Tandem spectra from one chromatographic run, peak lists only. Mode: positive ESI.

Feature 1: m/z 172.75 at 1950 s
55.0522 | 177; 55.0543 | 173; 57.0682 | 191; 57.0714 | 90; 57.9326 | 202; 59.9285 | 90; 62.9277 | 999; 64.9257 | 443; 64.9302 | 142; 74.9359 | 143; 74.9383 | 80; 77.0371 | 139; 79.0524 | 99; 83.9286 | 177; 91.0523 | 338; 92.9022 | 80; 98.9585 | 145; 98.9613 | 112; 102.0888 | 91; 103.9526 | 160; 103.9569 | 97; 105.0678 | 198; 105.9532 | 99; 107.0470 | 131; 115.0524 | 121; 115.0554 | 115; 117.0685 | 106; 119.0821 | 120; 126.9665 | 126; 128.0620 | 142; 129.0648 | 124; 129.0712 | 104; 131.0839 | 106; 131.9630 | 84; 135.0400 | 153; 158.1511 | 112

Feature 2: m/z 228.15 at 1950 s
55.0522 | 719; 55.0543 | 492; 57.0682 | 654; 57.0703 | 587; 69.0701 | 467; 74.9334 | 415; 74.9359 | 914; 77.0358 | 941; 77.0383 | 748; 79.0524 | 535; 81.0673 | 534; 91.0509 | 555; 91.0536 | 579; 93.0687 | 733; 103.0514 | 463; 105.0663 | 480; 105.0706 | 585; 107.0470 | 579; 115.9607 | 999; 115.9637 | 847; 117.0670 | 417; 117.0700 | 420; 119.0821 | 588; 120.0523 | 583; 128.0620 | 424; 129.0696 | 429; 131.0855 | 445; 133.0991 | 479; 143.0835 | 749; 143.0868 | 587; 157.0971 | 578; 157.1006 | 432; 165.0665 | 515; 165.0701 | 464; 202.8675 | 628; 202.8735 | 404

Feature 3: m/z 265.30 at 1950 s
57.0693 | 216; 74.9359 | 460; 105.0678 | 214; 115.9607 | 999; 116.8726 | 240; 116.8756 | 210; 116.8787 | 188; 117.9542 | 278; 117.9572 | 596; 117.9603 | 407; 117.9649 | 244; 119.0837 | 198; 132.8692 | 213; 144.1720 | 175; 155.0836 | 177; 171.1128 | 307; 195.8742 | 171; 200.8648 | 174; 202.8615 | 367; 202.8675 | 516; 202.8715 | 400; 203.8645 | 222; 204.8559 | 236; 204.8599 | 224; 204.8640 | 237; 204.8680 | 203; 206.9671 | 166; 215.8832 | 310; 215.8894 | 261; 215.8956 | 339; 217.8846 | 239; 230.8752 | 167; 256.2874 | 190; 256.2942 | 290; 256.2986 | 275; 256.3031 | 390

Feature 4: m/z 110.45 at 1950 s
51.0226 | 27; 57.9338 | 999; 58.0642 | 67; 59.0720 | 38; 59.9296 | 325; 61.9262 | 33; 62.9278 | 237; 64.9258 | 40; 72.9357 | 21; 74.9347 | 24; 74.9372 | 23; 77.0359 | 40; 77.0384 | 40; 83.9364 | 34; 91.0523 | 23; 98.9600 | 61; 100.9545 | 21; 100.9573 | 21; 103.9527 | 23

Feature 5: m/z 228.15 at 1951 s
55.0522 | 607; 57.0672 | 552; 57.0693 | 437; 67.0538 | 317; 74.9347 | 623; 74.9384 | 648; 76.9312 | 298; 77.0371 | 715; 79.0512 | 331; 79.0537 | 314; 91.0537 | 467; 93.0674 | 648; 96.9342 | 378; 105.0679 | 564; 105.0707 | 469; 107.0457 | 360; 107.0486 | 369; 107.0820 | 359; 109.1006 | 402; 115.9623 | 999; 115.9684 | 327; 119.0807 | 379; 120.0555 | 308; 128.0605 | 376; 129.0682 | 449; 129.0714 | 319; 133.0993 | 295; 137.9614 | 377; 141.0672 | 420; 143.0836 | 440; 155.0715 | 314; 165.0667 | 348; 202.8637 | 575; 202.8697 | 795; 207.0320 | 423; 215.8813 | 474

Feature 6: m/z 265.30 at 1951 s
55.0522 | 131; 55.0543 | 150; 57.0672 | 111; 57.0693 | 177; 74.9323 | 146; 74.9347 | 186; 74.9384 | 335; 76.9300 | 150; 93.0688 | 128; 105.0679 | 135; 109.0991 | 117; 115.9623 | 999; 116.8758 | 201; 117.9543 | 217; 117.9589 | 198; 117.9635 | 130; 118.8740 | 129; 131.0840 | 126; 132.8694 | 121; 133.0636 | 131; 144.1722 | 112; 174.8649 | 139; 200.8690 | 109; 202.8637 | 330; 202.8677 | 637; 202.8717 | 278; 202.8777 | 112; 204.8581 | 132; 204.8662 | 196; 204.8702 | 128; 215.8813 | 275; 215.8855 | 240; 215.8917 | 225; 217.8806 | 169; 230.8733 | 129; 256.2967 | 292

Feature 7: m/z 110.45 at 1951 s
51.0226 | 24; 57.9338 | 999; 58.0642 | 68; 59.0720 | 43; 59.9296 | 338; 61.9262 | 32; 62.9278 | 231; 64.9258 | 38; 74.9360 | 27; 77.0371 | 37; 83.9364 | 30; 91.0523 | 20; 98.9600 | 68; 100.9545 | 25; 103.9541 | 25

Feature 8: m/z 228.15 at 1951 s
55.0522 | 595; 57.0683 | 588; 57.0714 | 307; 74.9347 | 631; 77.0371 | 659; 79.0500 | 351; 79.0537 | 456; 79.0562 | 343; 91.0497 | 436; 91.0537 | 564; 91.0564 | 429; 93.0688 | 404; 105.0664 | 365; 105.0707 | 327; 107.0457 | 370; 107.0820 | 362; 115.9639 | 999; 119.0838 | 408; 120.0524 | 292; 120.0555 | 315; 121.0976 | 313; 121.1023 | 322; 129.0650 | 413; 143.0819 | 416; 143.0853 | 293; 145.1008 | 356; 155.0837 | 340; 157.0990 | 496; 181.0997 | 302; 190.9990 | 292; 194.1062 | 473; 202.8677 | 996; 202.8757 | 332; 207.0280 | 349; 207.0320 | 314; 215.8896 | 295

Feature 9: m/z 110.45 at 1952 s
55.9338 | 21; 57.9337 | 999; 58.0641 | 65; 59.0708 | 30; 59.9296 | 341; 61.9261 | 37; 62.9278 | 206; 64.9257 | 41; 77.0371 | 38; 83.9363 | 36; 91.0536 | 22; 98.9599 | 66; 100.9544 | 26; 100.9572 | 24; 103.9541 | 22

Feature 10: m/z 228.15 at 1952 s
55.0532 | 595; 57.0672 | 576; 57.0703 | 395; 67.0514 | 322; 67.0537 | 319; 69.0701 | 366; 74.9359 | 575; 77.0358 | 589; 77.0383 | 644; 77.0408 | 311; 79.0499 | 352; 79.0537 | 582; 91.0509 | 539; 91.0536 | 389; 93.0647 | 309; 93.0687 | 601; 96.9355 | 309; 105.0649 | 407; 105.0692 | 382; 107.0471 | 445; 107.0500 | 414; 107.0819 | 328; 115.9592 | 818; 115.9638 | 999; 117.0700 | 320; 119.0837 | 487; 120.0523 | 338; 143.0818 | 366; 157.0971 | 355; 165.0701 | 412; 179.0837 | 340; 181.0996 | 371; 192.0908 | 325; 195.1127 | 301; 202.8655 | 614; 202.8715 | 410

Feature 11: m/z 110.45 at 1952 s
51.0226 | 22; 57.9337 | 999; 58.0641 | 59; 59.0708 | 43; 59.9296 | 373; 61.9272 | 35; 62.9278 | 231; 64.9257 | 45; 72.9369 | 21; 74.9371 | 30; 77.0371 | 47; 83.9363 | 33; 91.0523 | 22; 98.9599 | 89; 100.9558 | 24; 103.9541 | 24

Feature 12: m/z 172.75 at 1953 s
55.0532 | 150; 57.0672 | 133; 57.0693 | 151; 57.9337 | 238; 58.9414 | 104; 59.9285 | 115; 62.9289 | 999; 64.9257 | 508; 67.0526 | 117; 77.0371 | 165; 79.0524 | 106; 83.9260 | 108; 83.9286 | 122; 91.0496 | 167; 91.0549 | 361; 98.9599 | 225; 100.9544 | 111; 100.9572 | 125; 103.9541 | 160; 105.0678 | 236; 105.9503 | 131; 105.9532 | 102; 107.0471 | 114; 115.0524 | 107; 119.0822 | 109; 119.0852 | 104; 126.9666 | 338; 126.9697 | 126; 128.0588 | 174; 128.0620 | 144; 128.9612 | 142; 129.0681 | 170; 131.0839 | 213; 135.0417 | 137; 135.0450 | 114; 158.1494 | 113

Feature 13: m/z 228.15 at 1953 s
55.0532 | 466; 55.0553 | 358; 57.0693 | 589; 74.9347 | 784; 77.0358 | 597; 77.0395 | 367; 79.0524 | 412; 91.0496 | 500; 91.0536 | 528; 93.0647 | 410; 93.0687 | 427; 95.0826 | 363; 105.0678 | 541; 115.9592 | 956; 115.9623 | 999; 119.0822 | 589; 119.0867 | 396; 121.0975 | 337; 129.0665 | 422; 131.0823 | 330; 137.9613 | 334; 141.0654 | 350; 157.0989 | 364; 165.0683 | 439; 165.0719 | 518; 167.0801 | 347; 171.1165 | 341; 179.0799 | 555; 180.0865 | 330; 192.0869 | 483; 192.0927 | 516; 193.0980 | 410; 194.1080 | 330; 200.8689 | 424; 202.8635 | 759; 202.8675 | 740

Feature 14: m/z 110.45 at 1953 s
57.9338 | 999; 58.0642 | 75; 59.0720 | 37; 59.9296 | 312; 61.9262 | 34; 62.9289 | 199; 64.9269 | 38; 74.9360 | 26; 77.0371 | 40; 83.9351 | 29; 91.0524 | 28; 98.9600 | 68; 100.9530 | 24; 100.9559 | 22; 103.9542 | 25

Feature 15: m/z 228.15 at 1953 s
55.0533 | 624; 55.0554 | 366; 57.0693 | 428; 67.0538 | 326; 74.9360 | 632; 77.0371 | 675; 79.0513 | 509; 79.0550 | 388; 91.0524 | 670; 93.0661 | 335; 93.0688 | 493; 95.0854 | 332; 105.0679 | 460; 105.0708 | 334; 107.0486 | 340; 107.0820 | 306; 115.9609 | 999; 117.0686 | 327; 119.0838 | 469; 120.0540 | 360; 121.0992 | 366; 129.0650 | 319; 131.0840 | 388; 137.9614 | 357; 141.0655 | 307; 143.0853 | 315; 155.0855 | 311; 165.0667 | 465; 166.0747 | 342; 167.0821 | 415; 179.0839 | 569; 192.0890 | 342; 192.0929 | 453; 195.1148 | 379; 202.8657 | 788; 202.8757 | 320

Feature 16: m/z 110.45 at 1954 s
57.9338 | 999; 58.0642 | 57; 59.0720 | 35; 59.9296 | 404; 61.9273 | 35; 62.9278 | 217; 64.9258 | 41; 74.9360 | 37; 77.0371 | 34; 83.9364 | 35; 91.0537 | 27; 98.9600 | 78; 100.9559 | 30; 103.9542 | 25

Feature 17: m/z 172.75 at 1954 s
55.0533 | 139; 57.0683 | 186; 57.0715 | 85; 57.9338 | 171; 58.9415 | 93; 59.9296 | 113; 62.9278 | 999; 64.9258 | 508; 67.9326 | 85; 74.9360 | 96; 77.0371 | 124; 79.0525 | 109; 83.9274 | 93; 83.9299 | 86; 91.0524 | 266; 92.9023 | 106; 98.9586 | 175; 99.9695 | 120; 100.9545 | 88; 100.9573 | 82; 103.9527 | 124; 103.9570 | 91; 105.0664 | 109; 107.0472 | 106; 107.0820 | 86; 115.0525 | 122; 117.0686 | 83; 119.0838 | 90; 126.9651 | 252; 126.9683 | 236; 128.0605 | 113; 128.9613 | 100; 129.0682 | 84; 131.0824 | 201; 135.0418 | 125; 135.0451 | 107

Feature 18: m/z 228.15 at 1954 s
55.0512 | 719; 55.0543 | 553; 57.0672 | 530; 57.0704 | 488; 57.9338 | 399; 74.9360 | 848; 77.0347 | 540; 77.0371 | 991; 79.0525 | 658; 79.0550 | 622; 83.0461 | 419; 91.0537 | 638; 93.0661 | 560; 93.0688 | 999; 96.9370 | 505; 105.0664 | 455; 105.0708 | 405; 107.0472 | 423; 115.9593 | 777; 115.9624 | 987; 117.9574 | 387; 119.0838 | 399; 120.0525 | 392; 120.0571 | 404; 137.9630 | 540; 137.9680 | 412; 155.0837 | 743; 165.0685 | 536; 179.0839 | 520; 179.0876 | 414; 190.9970 | 442; 192.0909 | 538; 202.8637 | 625; 202.8697 | 891; 207.0300 | 421; 215.8876 | 543

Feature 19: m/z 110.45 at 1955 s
57.9337 | 999; 58.0641 | 60; 59.0719 | 38; 59.9296 | 319; 61.9261 | 31; 62.9278 | 199; 64.9257 | 44; 72.9369 | 22; 74.9359 | 24; 77.0371 | 29; 83.9363 | 35; 91.0523 | 21; 98.9599 | 65; 100.9558 | 25; 103.9541 | 24

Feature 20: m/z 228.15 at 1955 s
55.0512 | 454; 57.0693 | 455; 57.9326 | 330; 74.9371 | 519; 77.0371 | 580; 79.0512 | 498; 79.0537 | 407; 81.0685 | 430; 91.0523 | 555; 93.0687 | 644; 96.9369 | 342; 105.0649 | 331; 105.0692 | 431; 107.0471 | 364; 115.9592 | 795; 115.9638 | 999; 117.0685 | 357; 119.0837 | 433; 120.0523 | 350; 131.0855 | 352; 133.0992 | 335; 141.0687 | 301; 143.0851 | 385; 145.0990 | 300; 145.1040 | 373; 155.0818 | 324; 165.0665 | 462; 165.0719 | 341; 167.0838 | 338; 179.0799 | 384; 179.0837 | 448; 180.0921 | 361; 192.0908 | 434; 195.1166 | 520; 202.8695 | 753; 215.8873 | 322

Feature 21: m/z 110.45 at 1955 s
57.9337 | 999; 58.0641 | 57; 59.0719 | 35; 59.9296 | 397; 61.9272 | 39; 62.9289 | 201; 64.9257 | 42; 72.9357 | 21; 74.9359 | 31; 77.0371 | 26; 83.9376 | 36; 91.0523 | 20; 98.9599 | 78; 100.9529 | 21; 100.9558 | 33; 103.9541 | 23

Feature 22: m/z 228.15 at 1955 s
55.0543 | 751; 57.0682 | 605; 74.9371 | 835; 77.0358 | 521; 77.0383 | 656; 79.0524 | 578; 81.0711 | 374; 91.0536 | 956; 91.0576 | 469; 93.0674 | 846; 93.0701 | 779; 105.0663 | 577; 105.0692 | 540; 107.0471 | 430; 107.0500 | 343; 115.9638 | 999; 119.0806 | 382; 119.0837 | 598; 120.0554 | 350; 121.0991 | 588; 128.0588 | 547; 129.0664 | 370; 131.0839 | 347; 137.9629 | 626; 155.0818 | 467; 165.0683 | 358; 165.0719 | 426; 167.0783 | 390; 179.0818 | 770; 179.0874 | 414; 180.0902 | 423; 192.0888 | 355; 202.8655 | 581; 202.8695 | 620; 207.0298 | 442; 215.8894 | 365

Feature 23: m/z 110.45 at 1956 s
57.9336 | 999; 58.0641 | 70; 59.0719 | 48; 59.9295 | 365; 61.9272 | 37; 62.9277 | 215; 64.9256 | 46; 72.9356 | 25; 74.9370 | 35; 77.0370 | 34; 83.9349 | 28; 83.9375 | 27; 91.0522 | 22; 98.9598 | 70; 100.9557 | 26; 103.9539 | 23

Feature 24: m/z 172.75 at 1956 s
51.9381 | 97; 55.0532 | 128; 57.0692 | 138; 57.9326 | 206; 58.9424 | 104; 59.9284 | 112; 62.9277 | 999; 64.9256 | 549; 67.0536 | 96; 74.9334 | 90; 74.9370 | 119; 77.0345 | 95; 77.0370 | 174; 83.9285 | 130; 91.0508 | 227; 91.0535 | 265; 92.9007 | 96; 98.9612 | 163; 99.9665 | 100; 100.9557 | 107; 103.9554 | 129; 105.0677 | 164; 105.9516 | 120; 107.0469 | 111; 115.0523 | 117; 117.0668 | 93; 119.0835 | 90; 126.9648 | 223; 128.9579 | 99; 128.9611 | 99; 128.9642 | 90; 129.0663 | 125; 131.0837 | 123; 131.9596 | 93; 135.0432 | 131; 158.1527 | 106

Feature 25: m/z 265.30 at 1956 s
57.0692 | 130; 71.0831 | 165; 74.9346 | 289; 74.9370 | 302; 76.9323 | 216; 107.0803 | 137; 107.0862 | 134; 115.9621 | 999; 115.9667 | 561; 116.8771 | 252; 117.9571 | 429; 117.9587 | 429; 118.8707 | 190; 120.8658 | 130; 126.9617 | 130; 132.8675 | 130; 133.1006 | 172; 143.0783 | 130; 143.0800 | 130; 144.1736 | 164; 200.8666 | 168; 202.8613 | 272; 202.8653 | 608; 202.8693 | 414; 204.8557 | 174; 204.8597 | 192; 204.8658 | 224; 215.8789 | 166; 215.8871 | 267; 215.8933 | 259; 216.8846 | 135; 217.8781 | 190; 217.8843 | 188; 230.8707 | 187; 256.2961 | 301; 263.0786 | 140

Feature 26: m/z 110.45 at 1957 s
57.9336 | 999; 58.0641 | 56; 59.0719 | 37; 59.9295 | 331; 61.9261 | 29; 62.9277 | 220; 64.9256 | 42; 72.9356 | 20; 74.9358 | 25; 77.0370 | 31; 83.9362 | 28; 98.9612 | 70; 100.9543 | 25; 103.9525 | 24

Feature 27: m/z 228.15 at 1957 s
55.0521 | 775; 57.0682 | 392; 67.0513 | 342; 69.0688 | 317; 74.9358 | 714; 74.9382 | 870; 77.0358 | 776; 77.0382 | 727; 79.0511 | 640; 79.0536 | 617; 81.0697 | 329; 91.0508 | 644; 93.0686 | 627; 96.9354 | 451; 105.0662 | 432; 105.0691 | 565; 107.0455 | 373; 107.0484 | 490; 115.9621 | 999; 119.0468 | 363; 119.0805 | 385; 119.0866 | 343; 120.0522 | 366; 120.0553 | 397; 128.0603 | 340; 129.0663 | 334; 137.9628 | 347; 142.0742 | 321; 155.0712 | 363; 155.0834 | 364; 167.8594 | 352; 178.0760 | 325; 199.8710 | 321; 202.8633 | 799; 202.8693 | 436; 224.1287 | 327

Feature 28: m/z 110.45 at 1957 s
57.9337 | 999; 58.0642 | 61; 59.0709 | 30; 59.0730 | 32; 59.9296 | 314; 61.9273 | 31; 62.9278 | 244; 64.9269 | 43; 72.9369 | 20; 74.9371 | 26; 77.0371 | 24; 83.9376 | 29; 98.9599 | 67; 100.9544 | 27; 103.9527 | 21

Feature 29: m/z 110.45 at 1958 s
57.9337 | 999; 58.0642 | 72; 59.0720 | 38; 59.9296 | 334; 61.9262 | 30; 62.9278 | 257; 64.9269 | 44; 72.9357 | 21; 74.9359 | 22; 77.0371 | 27; 83.9363 | 36; 91.0523 | 21; 98.9599 | 85; 100.9558 | 29; 103.9527 | 24; 103.9555 | 21

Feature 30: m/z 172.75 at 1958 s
55.0533 | 202; 57.0693 | 198; 57.9337 | 219; 58.9404 | 97; 59.9296 | 123; 62.9278 | 999; 64.9257 | 479; 67.0514 | 96; 67.9337 | 87; 77.0371 | 207; 79.0525 | 131; 81.0686 | 107; 83.9273 | 172; 91.0523 | 246; 98.9585 | 234; 100.9558 | 114; 103.9527 | 190; 103.9555 | 131; 105.0678 | 199; 105.9504 | 103; 107.0457 | 102; 107.0486 | 130; 115.0510 | 136; 115.0540 | 111; 126.9650 | 275; 128.0605 | 106; 128.9581 | 116; 128.9613 | 136; 129.0665 | 151; 131.0807 | 93; 131.0840 | 110; 131.9582 | 88; 131.9614 | 96; 135.0401 | 124; 135.0434 | 133; 158.1530 | 88

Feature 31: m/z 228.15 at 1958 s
55.0522 | 861; 55.0543 | 999; 57.0672 | 375; 57.9337 | 318; 67.0526 | 496; 69.0690 | 306; 71.9392 | 312; 74.9371 | 874; 77.0346 | 430; 77.0371 | 654; 79.0512 | 631; 81.0698 | 316; 91.0510 | 593; 91.0563 | 306; 93.0688 | 578; 93.0715 | 365; 103.0529 | 354; 105.0678 | 558; 107.0820 | 311; 111.0418 | 440; 115.9608 | 995; 115.9638 | 681; 115.9668 | 547; 119.0837 | 649; 120.0493 | 316; 120.0539 | 423; 120.0570 | 320; 121.0991 | 330; 133.0992 | 366; 135.1168 | 308; 137.9630 | 380; 143.0819 | 301; 155.0679 | 306; 202.8616 | 448; 202.8656 | 734; 207.0279 | 314

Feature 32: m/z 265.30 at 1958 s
55.0522 | 144; 57.0682 | 159; 57.9337 | 115; 69.0678 | 113; 71.0832 | 128; 74.9359 | 246; 74.9396 | 261; 76.9312 | 118; 105.0707 | 226; 109.0991 | 112; 115.9608 | 999; 116.8712 | 142; 116.8742 | 151; 116.8772 | 154; 117.9573 | 413; 118.8724 | 124; 119.0837 | 153; 119.9540 | 219; 202.8636 | 487; 202.8696 | 631; 203.8646 | 195; 204.8560 | 115; 204.8601 | 150; 204.8641 | 151; 215.8833 | 259; 215.8875 | 287; 215.8936 | 176; 215.8978 | 115; 217.8826 | 250; 230.8668 | 137; 230.8732 | 137; 232.8699 | 156; 256.2943 | 205; 256.3033 | 193; 257.3022 | 125; 263.0767 | 118

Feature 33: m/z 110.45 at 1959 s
57.9338 | 999; 58.0631 | 55; 59.0720 | 40; 59.9296 | 318; 61.9262 | 25; 62.9278 | 214; 64.9258 | 44; 74.9372 | 25; 77.0371 | 33; 83.9364 | 34; 91.0523 | 25; 98.9600 | 74; 100.9545 | 23; 103.9527 | 25

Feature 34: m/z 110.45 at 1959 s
57.9338 | 999; 58.0631 | 55; 59.0720 | 34; 59.9296 | 335; 61.9251 | 29; 61.9273 | 33; 62.9278 | 185; 64.9258 | 44; 74.9360 | 29; 77.0371 | 39; 83.9376 | 30; 91.0537 | 31; 98.9600 | 69; 100.9545 | 31; 103.9541 | 25

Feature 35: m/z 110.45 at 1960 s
57.9337 | 999; 58.0641 | 67; 59.0719 | 47; 59.9296 | 382; 61.9261 | 33; 62.9278 | 225; 64.9257 | 41; 74.9359 | 24; 77.0371 | 28; 83.9363 | 42; 91.0523 | 30; 98.9599 | 77; 100.9558 | 30; 103.9541 | 23

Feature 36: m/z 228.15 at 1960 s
55.0543 | 665; 57.0682 | 430; 57.0703 | 441; 57.9337 | 367; 69.0689 | 339; 74.9371 | 685; 76.9311 | 333; 77.0358 | 555; 77.0383 | 950; 79.0512 | 413; 79.0537 | 522; 81.0673 | 399; 91.0509 | 544; 93.0687 | 742; 95.0840 | 327; 98.9599 | 392; 105.0663 | 721; 105.0692 | 502; 105.0721 | 349; 107.0456 | 388; 107.0485 | 564; 115.9592 | 853; 115.9638 | 999; 119.0806 | 347; 119.0837 | 382; 126.9666 | 467; 128.0604 | 330; 129.0664 | 328; 133.0619 | 587; 133.0651 | 513; 133.0991 | 346; 155.0643 | 371; 157.1006 | 350; 202.8615 | 490; 202.8655 | 757; 202.8695 | 485

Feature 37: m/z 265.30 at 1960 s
55.0564 | 130; 57.0672 | 149; 57.0693 | 149; 57.0714 | 141; 74.9359 | 430; 76.9324 | 224; 115.9622 | 999; 116.8726 | 223; 116.8756 | 139; 116.8787 | 148; 117.9557 | 367; 117.9588 | 376; 118.8708 | 121; 118.8723 | 121; 119.9570 | 119; 131.0823 | 148; 133.0991 | 118; 144.1703 | 124; 145.0956 | 117; 157.0989 | 122; 159.1113 | 118; 192.8737 | 131; 195.8742 | 138; 202.8615 | 320; 202.8675 | 478; 202.8735 | 273; 202.8775 | 160; 204.8620 | 273; 204.8660 | 313; 215.8832 | 363; 215.8894 | 357; 215.8935 | 240; 217.8846 | 207; 230.8688 | 162; 256.2942 | 205; 256.3009 | 270

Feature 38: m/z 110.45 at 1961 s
57.9337 | 999; 58.0641 | 50; 59.0719 | 43; 59.9296 | 326; 61.9261 | 36; 62.9278 | 201; 64.9257 | 46; 74.9359 | 28; 77.0371 | 33; 83.9363 | 28; 91.0536 | 29; 98.9599 | 79; 100.9544 | 27; 103.9541 | 23

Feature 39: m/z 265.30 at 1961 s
57.0682 | 352; 57.0703 | 174; 71.0844 | 169; 74.9359 | 499; 76.9299 | 132; 81.0673 | 127; 98.9585 | 127; 115.9607 | 999; 116.8772 | 166; 116.9424 | 127; 116.9455 | 127; 117.9557 | 352; 118.8678 | 158; 118.8708 | 156; 119.9570 | 127; 131.0839 | 127; 141.0670 | 132; 174.8573 | 132; 192.8718 | 127; 195.8683 | 127; 202.8635 | 400; 202.8695 | 376; 202.8755 | 204; 203.8665 | 148; 204.8600 | 144; 204.8640 | 190; 204.8680 | 230; 215.8853 | 275; 215.8956 | 150; 216.8827 | 130; 217.8804 | 177; 217.8866 | 135; 230.8688 | 155; 256.2942 | 190; 256.3009 | 262; 257.3043 | 127

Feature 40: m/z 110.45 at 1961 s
57.9337 | 999; 58.0642 | 71; 59.0720 | 31; 59.0741 | 29; 59.9296 | 304; 61.9273 | 25; 62.9278 | 208; 64.9257 | 40; 65.0378 | 23; 74.9359 | 34; 77.0371 | 42; 83.9376 | 31; 91.0523 | 33; 98.9599 | 75; 100.9530 | 21; 100.9558 | 24; 103.9541 | 24

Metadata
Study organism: Water
Preparation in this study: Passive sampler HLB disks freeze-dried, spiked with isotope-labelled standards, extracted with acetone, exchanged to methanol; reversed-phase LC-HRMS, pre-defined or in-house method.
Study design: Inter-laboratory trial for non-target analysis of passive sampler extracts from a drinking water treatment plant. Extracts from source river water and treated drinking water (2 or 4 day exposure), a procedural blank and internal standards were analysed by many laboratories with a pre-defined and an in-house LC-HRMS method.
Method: in-house method, reversed-phase LC-HRMS
Material: drinking water passive sampler extract
